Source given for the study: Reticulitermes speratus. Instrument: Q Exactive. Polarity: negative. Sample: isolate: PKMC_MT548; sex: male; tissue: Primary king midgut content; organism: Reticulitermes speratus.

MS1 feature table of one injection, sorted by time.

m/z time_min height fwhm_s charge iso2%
337.952 12.79 1.5e4 151 - -
534.804 12.79 1.5e4 21 - -
234.912 12.79 1.5e4 63 - -
257.913 12.79 1.3e4 74 - -
374.846 12.79 1.3e4 18 - -
495.844 12.79 1.3e4 27 - -
502.858 12.83 1.5e4 23 - -
412.852 12.83 1.4e4 16 - -
384.863 12.83 1.3e4 13 - -
271.228 12.86 3.0e4 10 - -
262.921 12.86 3.0e4 11 - -
391.852 12.86 1.6e4 62 - -
334.864 12.86 1.5e4 39 - -
539.825 12.86 1.5e4 15 - -
592.835 12.86 1.5e4 13 - -
301.934 12.86 1.4e4 39 - -
321.921 12.86 1.3e4 35 - -
468.817 12.89 2.2e4 44 - -
700.908 12.89 2.0e4 35 - -
521.810 12.89 1.9e4 61 - -
348.870 12.89 1.3e4 29 - -
518.832 12.92 2.0e4 51 - -
379.877 12.92 1.4e4 13 - -
475.810 12.95 1.5e4 56 - -
457.835 12.95 1.4e4 7 - -
283.929 12.95 1.4e4 117 - -
387.893 12.95 1.4e4 21 - -
342.854 12.95 1.4e4 51 - -
348.940 12.97 1.9e4 67 - -
492.855 12.97 1.5e4 12 - -
300.902 12.97 1.5e4 43 - -
315.050 12.97 1.5e4 42 - -
267.848 12.97 1.4e4 40 - -
431.891 12.97 1.4e4 11 - -
606.074 12.97 1.3e4 21 - -
244.985 12.97 1.3e4 67 - -
307.890 13.00 1.8e4 66 - -
302.943 13.00 1.5e4 42 - -
439.814 13.00 1.4e4 40 - -
424.867 13.03 2.5e4 31 - -
380.900 13.03 2.2e4 149 - -
381.859 13.03 1.3e4 10 - -
445.832 13.06 1.9e4 38 - -
408.894 13.06 1.6e4 15 - -
317.880 13.06 1.5e4 38 - -
363.904 13.06 1.4e4 70 - -
313.968 13.08 2.0e4 83 - -
396.909 13.08 1.9e4 33 - -
572.790 13.08 1.7e4 33 - -
337.862 13.08 1.6e4 73 - -
294.885 13.08 1.5e4 37 - -
469.831 13.08 1.4e4 18 - -
320.907 13.08 1.3e4 35 - -
374.924 13.12 1.8e4 12 - -
523.849 13.12 1.4e4 16 - -
232.897 13.12 1.3e4 30 - -
504.803 13.15 3.5e4 82 - -
233.946 13.15 3.1e4 72 - -
289.937 13.15 2.7e4 94 - -
434.895 13.15 1.8e4 12 - -
327.254 13.15 1.7e4 8 - -
291.875 13.15 1.5e4 36 - -
371.849 13.15 1.5e4 29 - -
405.864 13.15 1.5e4 20 - -
430.886 13.15 1.4e4 53 - -
369.922 13.15 1.3e4 16 - -
309.879 13.18 2.6e4 96 - -
315.893 13.18 1.6e4 240 - -
493.820 13.18 1.4e4 27 - -
494.822 13.22 1.4e4 15 - -
276.995 13.22 1.3e4 58 - -
463.852 13.24 1.9e4 15 - -
384.884 13.24 1.8e4 47 - -
490.809 13.24 1.4e4 11 - -
296.997 13.24 1.3e4 33 - -
358.921 13.26 2.7e4 69 - -
304.939 13.29 2.4e4 12 - -
392.869 13.29 2.1e4 193 - -
311.852 13.29 1.9e4 41 - -
326.852 13.29 1.7e4 88 - -
447.923 13.29 1.5e4 24 - -
489.827 13.32 2.5e4 113 - -
229.937 13.32 1.4e4 28 - -
246.926 13.32 1.4e4 131 - -
254.939 13.34 1.9e4 98 - -
443.865 13.34 1.6e4 15 - -
440.792 13.34 1.5e4 19 - -
381.860 13.34 1.3e4 17 - -
391.852 13.34 1.3e4 19 - -
427.858 13.37 2.4e4 19 - -
533.806 13.37 2.2e4 51 - -
334.951 13.37 2.2e4 39 - -
351.905 13.37 1.5e4 66 - -
444.911 13.40 1.6e4 21 - -
295.043 13.40 1.5e4 169 - -
573.789 13.40 1.3e4 16 - -
280.908 13.43 1.3e4 21 - -
343.893 13.47 1.5e4 9 - -
339.838 13.47 1.5e4 35 - -
476.830 13.47 1.3e4 35 - -
252.916 13.50 1.3e4 45 - -
298.247 13.53 1.6e4 73 - -
441.835 13.53 1.5e4 11 - -
498.785 13.53 1.4e4 11 - -
232.944 13.53 1.4e4 169 - -
472.905 13.53 1.3e4 19 - -
606.074 13.56 1.6e4 39 - -
480.990 13.58 1.8e4 72 - -
323.910 13.58 1.6e4 76 - -
542.821 13.58 1.6e4 14 - -
382.940 13.58 1.5e4 20 - -
281.003 13.58 1.3e4 15 - -
657.257 13.61 1.8e4 22 - -
492.805 13.61 1.8e4 76 - -
624.292 13.61 1.8e4 17 - -
337.916 13.61 1.4e4 68 - -
420.892 13.61 1.3e4 36 - -
521.775 13.64 2.1e4 20 - -
703.262 13.64 2.0e4 39 - -
670.288 13.64 1.9e4 10 - -
241.946 13.64 1.7e4 28 - -
400.857 13.64 1.6e4 38 - -
226.961 13.64 1.6e4 87 - -
421.841 13.64 1.5e4 28 - -
334.865 13.64 1.5e4 10 - -
384.861 13.64 1.3e4 30 - -
295.916 13.64 1.3e4 16 - -
353.855 13.64 1.3e4 25 - -
521.213 13.67 2.5e4 73 - -
356.922 13.67 1.9e4 205 - -
700.907 13.67 1.9e4 12 - -
530.301 13.67 1.7e4 7 - -
391.871 13.67 1.6e4 19 - -
237.930 13.67 1.6e4 43 - -
452.845 13.67 1.5e4 17 - -
348.870 13.67 1.4e4 51 - -
259.934 13.67 1.4e4 81 - -
341.880 13.67 1.4e4 10 - -
469.830 13.67 1.4e4 15 - -
566.345 13.70 2.2e4 22 - -
382.885 13.70 2.1e4 54 - -
387.893 13.70 1.9e4 53 - -
343.045 13.70 1.7e4 15 - -
410.935 13.70 1.6e4 21 - -
300.902 13.70 1.3e4 97 - -
412.852 13.70 1.3e4 45 - -
478.852 13.73 2.1e4 181 - -
438.893 13.73 1.5e4 14 - -
402.938 13.73 1.5e4 32 - -
530.866 13.75 1.6e4 67 - -
592.837 13.75 1.5e4 36 - -
311.852 13.75 1.4e4 39 - -
453.821 13.79 2.2e4 125 - -
337.952 13.79 1.6e4 24 - -
277.877 13.79 1.4e4 45 - -
490.808 13.81 1.5e4 14 - -
274.961 13.81 1.3e4 37 - -
336.880 13.87 1.6e4 118 - -
446.905 13.90 2.1e4 70 - -
304.958 13.90 1.4e4 15 - -
310.880 13.90 1.4e4 43 - -
434.872 13.93 2.0e4 51 - -
446.832 13.93 1.4e4 18 - -
295.916 13.93 1.3e4 17 - -
457.835 13.93 1.3e4 39 - -
495.844 13.95 1.8e4 38 - -
476.849 13.95 1.4e4 19 - -
257.212 13.97 3.6e4 12 - -
340.203 13.97 1.5e4 39 - -
221.842 13.97 1.4e4 29 - -
414.877 13.97 1.4e4 20 - -
556.794 13.97 1.3e4 17 - -
393.893 14.01 2.2e4 29 - -
485.840 14.01 1.6e4 69 - -
546.839 14.01 1.6e4 39 - -
297.827 14.04 1.3e4 12 - -
391.873 14.07 1.4e4 16 - -
415.270 14.09 1.8e4 12 - -
451.842 14.09 1.4e4 12 - -
371.850 14.12 1.9e4 61 - -
539.823 14.12 1.6e4 27 - -
468.817 14.12 1.4e4 14 - -
241.946 14.12 1.4e4 24 - -
478.293 14.15 3.5e4 13 - -
438.918 14.15 1.3e4 21 - -
321.905 14.18 1.7e4 32 - -
398.886 14.21 1.4e4 32 - -
492.856 14.21 1.4e4 23 - -
520.777 14.21 1.3e4 31 - -
308.927 14.21 1.3e4 22 - -
534.804 14.23 3.0e4 22 - -
466.816 14.23 2.0e4 15 - -
408.860 14.23 1.8e4 37 - -
488.809 14.23 1.8e4 74 - -
417.855 14.23 1.6e4 34 - -
298.247 14.23 1.6e4 70 - -
318.907 14.26 1.8e4 64 - -
410.812 14.26 1.7e4 42 - -
297.153 14.29 1.9e4 80 - -
327.955 14.29 1.6e4 52 - -
400.857 14.29 1.5e4 15 - -
382.940 14.29 1.3e4 20 - -
542.821 14.29 1.3e4 22 - -
236.929 14.32 2.9e4 20 - -
445.832 14.32 1.5e4 44 - -
262.015 14.32 1.5e4 27 - -
490.809 14.32 1.3e4 17 - -
438.918 14.32 1.3e4 15 - -
521.811 14.35 1.8e4 49 - -
429.285 14.35 1.4e4 8 - -
473.838 14.37 1.6e4 43 - -
592.835 14.37 1.4e4 23 - -
495.843 14.40 1.6e4 12 - -
573.788 14.40 1.3e4 28 - -
234.912 14.40 1.3e4 54 - -
703.263 14.43 1.8e4 39 - -
294.885 14.43 1.6e4 58 - -
606.074 14.43 1.5e4 8 - -
277.144 14.43 1.5e4 55 - -
452.846 14.43 1.4e4 27 - -
431.892 14.43 1.3e4 10 - -
389.198 14.46 2.4e4 9 - -
299.960 14.46 1.8e4 24 - -
660.709 14.49 1.8e4 15 - -
374.924 14.49 1.3e4 25 - -
521.774 14.51 2.2e4 27 - -
354.957 14.51 2.0e4 43 - -
523.849 14.51 1.7e4 52 - -
534.804 14.51 1.5e4 19 - -
439.815 14.51 1.3e4 12 - -
476.848 14.55 1.8e4 24 - -
469.780 14.55 1.8e4 51 - -
420.892 14.58 1.3e4 37 - -
338.916 14.61 1.7e4 58 - -
341.880 14.61 1.5e4 38 - -
518.831 14.65 1.8e4 24 - -
396.909 14.65 1.4e4 22 - -
533.807 14.68 1.7e4 47 - -
370.931 14.68 1.4e4 39 - -
434.165 14.68 1.4e4 34 - -
402.939 14.68 1.4e4 36 - -
412.865 14.71 1.8e4 66 - -
315.050 14.71 1.6e4 34 - -
348.895 14.71 1.6e4 43 - -
475.810 14.71 1.6e4 47 - -
311.852 14.74 1.6e4 36 - -
304.958 14.74 1.4e4 44 - -
550.798 14.77 2.3e4 21 - -
337.916 14.77 1.7e4 25 - -
412.852 14.77 1.6e4 99 - -
400.858 14.77 1.5e4 25 - -
495.844 14.77 1.4e4 8 - -
339.215 14.80 3.7e4 10 - -
508.874 14.80 1.9e4 208 - -
374.846 14.80 1.6e4 109 - -
387.197 14.80 1.5e4 12 - -
425.863 14.80 1.4e4 40 - -
384.884 14.82 1.4e4 82 - -
546.839 14.82 1.3e4 29 - -
340.916 14.82 1.3e4 14 - -
221.988 14.82 1.3e4 94 - -
310.880 14.85 1.6e4 39 - -
446.831 14.85 1.6e4 15 - -
521.844 14.88 1.9e4 29 - -
277.877 14.88 1.4e4 67 - -
340.856 14.88 1.3e4 46 - -
475.849 14.91 2.7e4 12 - -
475.320 14.91 1.7e4 7 - -
573.790 14.91 1.6e4 10 - -
430.885 14.91 1.6e4 122 - -
348.843 14.91 1.3e4 31 - -
505.833 14.94 1.5e4 28 - -
369.922 14.94 1.4e4 86 - -
391.852 14.97 1.7e4 114 - -
226.961 15.00 1.5e4 13 - -
241.946 15.00 1.4e4 47 - -
307.937 15.03 2.0e4 69 - -
523.850 15.03 1.9e4 10 - -
230.986 15.03 1.6e4 80 - -
475.809 15.03 1.3e4 9 - -
348.914 15.06 1.4e4 58 - -
391.874 15.06 1.3e4 68 - -
385.834 15.09 1.6e4 39 - -
306.910 15.09 1.4e4 40 - -
308.907 15.11 1.7e4 26 - -
418.845 15.11 1.3e4 31 - -
348.984 15.14 2.1e4 67 - -
342.825 15.14 1.7e4 46 - -
547.154 15.14 1.5e4 19 - -
492.805 15.16 2.0e4 55 - -
608.811 15.16 1.3e4 45 - -
341.269 15.20 2.0e4 8 - -
231.006 15.20 1.3e4 13 - -
351.868 15.23 1.4e4 11 - -
381.860 15.23 1.4e4 25 - -
409.868 15.25 1.8e4 73 - -
340.907 15.25 1.8e4 51 - -
410.812 15.25 1.6e4 29 - -
393.831 15.25 1.4e4 14 - -
521.845 15.28 1.7e4 44 - -
280.909 15.28 1.6e4 29 - -
251.982 15.28 1.3e4 11 - -
585.820 15.30 2.2e4 43 - -
539.823 15.32 2.1e4 41 - -
586.820 15.32 1.4e4 44 - -
408.894 15.32 1.3e4 70 - -
488.879 15.35 1.6e4 95 - -
536.805 15.35 1.4e4 11 - -
400.908 15.35 1.3e4 26 - -
400.858 15.38 2.0e4 27 - -
459.805 15.38 2.0e4 21 - -
348.893 15.38 1.9e4 11 - -
414.878 15.38 1.8e4 33 - -
408.860 15.38 1.8e4 13 - -
417.855 15.38 1.5e4 29 - -
297.827 15.38 1.4e4 33 - -
475.809 15.41 1.9e4 42 - -
306.919 15.41 1.5e4 13 - -
435.311 15.44 2.3e4 8 - -
453.857 15.44 1.8e4 86 - -
445.832 15.44 1.6e4 24 - -
323.910 15.44 1.5e4 70 - -
270.929 15.44 1.4e4 59 - -
424.911 15.46 1.3e4 77 - -
489.828 15.49 2.0e4 24 - -
382.885 15.49 1.6e4 59 - -
416.880 15.52 1.5e4 26 - -
402.938 15.52 1.3e4 18 - -
342.007 15.54 1.5e4 30 - -
348.870 15.54 1.3e4 26 - -
257.993 15.57 1.5e4 119 - -
261.851 15.60 3.9e4 12 - -
424.818 15.60 3.9e4 16 - -
500.784 15.60 2.8e4 17 - -
421.842 15.60 2.0e4 142 - -
358.820 15.60 1.8e4 12 - -
387.893 15.60 1.4e4 72 - -
439.814 15.60 1.3e4 22 - -
444.910 15.64 1.8e4 32 - -
412.865 15.64 1.6e4 69 - -
447.923 15.64 1.5e4 23 - -
488.808 15.67 2.9e4 10 - -
450.845 15.67 2.5e4 66 - -
459.805 15.67 2.5e4 14 - -
318.907 15.67 2.2e4 80 - -
408.861 15.67 1.7e4 13 - -
379.878 15.67 1.5e4 27 - -
327.955 15.67 1.5e4 40 - -
400.835 15.67 1.4e4 18 - -
485.840 15.71 1.8e4 48 - -
344.979 15.71 1.5e4 44 - -
429.301 15.74 2.1e4 17 - -
317.880 15.77 1.8e4 28 - -
376.891 15.80 2.0e4 204 - -
257.913 15.80 1.5e4 43 - -
343.893 15.83 1.6e4 43 - -
527.354 15.83 1.4e4 14 - -
280.908 15.83 1.4e4 32 - -
312.254 15.85 2.0e4 8 - -
703.263 15.85 1.3e4 8 - -
523.849 15.85 1.3e4 31 - -
257.959 15.87 2.6e4 25 - -
459.333 15.87 2.0e4 146 - -
489.283 15.87 1.6e4 19 - -
226.927 15.87 1.5e4 48 - -
521.774 15.96 3.6e4 15 - -
534.805 15.96 2.9e4 11 - -
324.908 15.96 2.6e4 13 - -
474.835 15.96 2.4e4 19 - -
490.808 15.96 1.8e4 23 - -
326.852 15.96 1.4e4 28 - -
274.890 15.96 1.4e4 11 - -
256.937 15.96 1.3e4 13 - -
328.885 15.98 1.9e4 17 - -
539.824 15.98 1.6e4 84 - -
472.905 15.98 1.3e4 18 - -
572.790 15.98 1.3e4 20 - -
533.806 16.00 2.1e4 73 - -
449.327 16.00 2.0e4 10 - -
602.793 16.00 1.6e4 11 - -
234.912 16.00 1.6e4 56 - -
592.838 16.00 1.5e4 13 - -
520.777 16.00 1.4e4 14 - -
391.872 16.03 1.4e4 14 - -
325.862 16.03 1.4e4 107 - -
366.904 16.07 3.9e4 12 - -
469.780 16.07 3.3e4 33 - -
236.929 16.07 2.8e4 12 - -
261.851 16.07 2.5e4 11 - -
353.855 16.07 2.4e4 12 - -
550.798 16.07 2.3e4 98 - -
489.828 16.07 2.2e4 70 - -
311.852 16.07 2.2e4 11 - -
374.846 16.07 2.0e4 90 - -
443.301 16.07 1.9e4 11 - -
434.893 16.07 1.9e4 15 - -
342.825 16.07 1.8e4 42 - -
434.872 16.07 1.7e4 108 - -
338.875 16.07 1.6e4 42 - -
418.846 16.07 1.5e4 35 - -
